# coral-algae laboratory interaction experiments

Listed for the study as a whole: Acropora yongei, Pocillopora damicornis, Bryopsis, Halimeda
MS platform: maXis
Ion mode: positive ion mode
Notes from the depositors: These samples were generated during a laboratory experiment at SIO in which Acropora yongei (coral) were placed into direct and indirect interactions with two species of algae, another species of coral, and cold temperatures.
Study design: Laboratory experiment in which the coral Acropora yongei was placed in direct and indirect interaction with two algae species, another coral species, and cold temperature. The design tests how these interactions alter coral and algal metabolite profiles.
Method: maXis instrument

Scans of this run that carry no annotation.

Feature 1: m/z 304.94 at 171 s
strong (>30%): 237.88 134.94 215.89 227.88 236.91 246.89 270.89 263.90 268.55 206.89 224.91 199.43 217.90 112.06 245.90 169.99 240.90 247.21 208.93 233.91 209.88 238.88 243.91 282.90 158.93 152.06 183.90 197.90

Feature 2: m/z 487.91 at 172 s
strong (>30%): 392.83 410.84 428.84 314.85 374.82 332.86 334.86
medium (5-30%): 404.80 438.33 350.88 410.88 323.85 416.33 294.91 343.80 385.85 412.83 387.85 242.37 315.86 295.20 381.32 446.87 297.86 351.22 432.87 161.07 324.36

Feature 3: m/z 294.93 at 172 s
strong (>30%): 158.92 257.97 224.89 258.89 198.93 234.95 216.95 207.89 185.72 219.39 215.90 258.92 260.90 242.91 243.90 275.98 192.92 239.96 252.07 198.97 157.00 231.90 176.90 115.89 177.02 207.39 226.89 206.89

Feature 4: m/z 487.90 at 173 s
strong (>30%): 410.86 392.83 314.86 393.84 317.85 429.87 312.89 375.17 332.87 428.86 412.86 343.39 348.85
medium (5-30%): 206.42 351.84 324.48 341.83 407.31 91.95 142.30 370.80 343.79 411.86 315.86 429.93 370.77 398.84 285.89

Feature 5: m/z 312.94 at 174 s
strong (>30%): 276.91 258.90 294.92 286.90 277.92 260.90
medium (5-30%): 224.89 259.90 216.88 312.92 252.42 121.09 295.93 296.92 110.07 206.89 299.90 266.68 225.90 250.39 302.90 291.90 204.41 242.54 119.04 108.41 156.26 245.86

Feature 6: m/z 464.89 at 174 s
strong (>30%): 428.85 406.85 320.36 331.85 373.32 259.88 136.06 350.15 362.05 412.30 391.86 270.88 359.85 405.36 260.93 385.86 410.86 225.41 230.48 299.91 330.32 409.82 254.88 343.80 378.81 380.87 152.05 255.37

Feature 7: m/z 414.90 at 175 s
strong (>30%): 316.85 379.92 348.33 329.83 332.20 376.20 327.87 334.85 314.83 377.18 284.87 375.05 251.91 287.84 289.90 292.99 303.83 308.90 331.34 232.92 252.37 308.85 318.84 126.79 302.89 312.87 290.89 329.43

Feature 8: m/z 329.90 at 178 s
strong (>30%): 227.88 245.89 290.90 136.06 233.92 152.96 252.88 300.54 270.42 262.90 299.88 260.92 264.90 284.31 225.40 259.42 259.86 282.39 274.89 273.88 239.89 278.08 194.34 224.91 272.88 293.86 231.89 237.12

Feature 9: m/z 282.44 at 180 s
strong (>30%): 233.89 251.90 270.42 234.90 252.43 260.92 193.94 210.13 249.90 242.91 221.93 269.93 263.90 222.08 244.93 209.42 185.90 212.92 191.95 214.90 203.99 163.14 225.90 185.44 203.93 243.41 234.39 254.90

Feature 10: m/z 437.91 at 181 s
strong (>30%): 314.86 336.88 291.86 344.85 245.42 343.82 373.83 298.82 222.87 303.84 330.84 288.33 297.36 155.45 378.87 313.35 193.09 296.88 312.86 366.44 207.99 239.25 318.88 366.88 376.81 321.86 314.31 419.85

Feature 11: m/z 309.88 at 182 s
strong (>30%): 276.91 258.90 268.92 294.92 286.90 261.91 272.89
medium (5-30%): 129.10 270.91 233.90 251.91 255.87 214.92 250.91 286.93 292.39 231.89 254.64 291.40 263.91 267.43 188.94 207.10 242.91 226.43 242.93 276.97 215.91

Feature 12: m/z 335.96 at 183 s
strong (>30%): 276.92 294.91 308.06 272.89 304.90 257.85 307.88 271.64 245.05 309.52 241.86 294.88 299.20 256.88 196.11 295.97 299.94 314.57 300.92 281.88 285.90 289.18 315.90 262.44 264.19 253.92 234.40 238.96
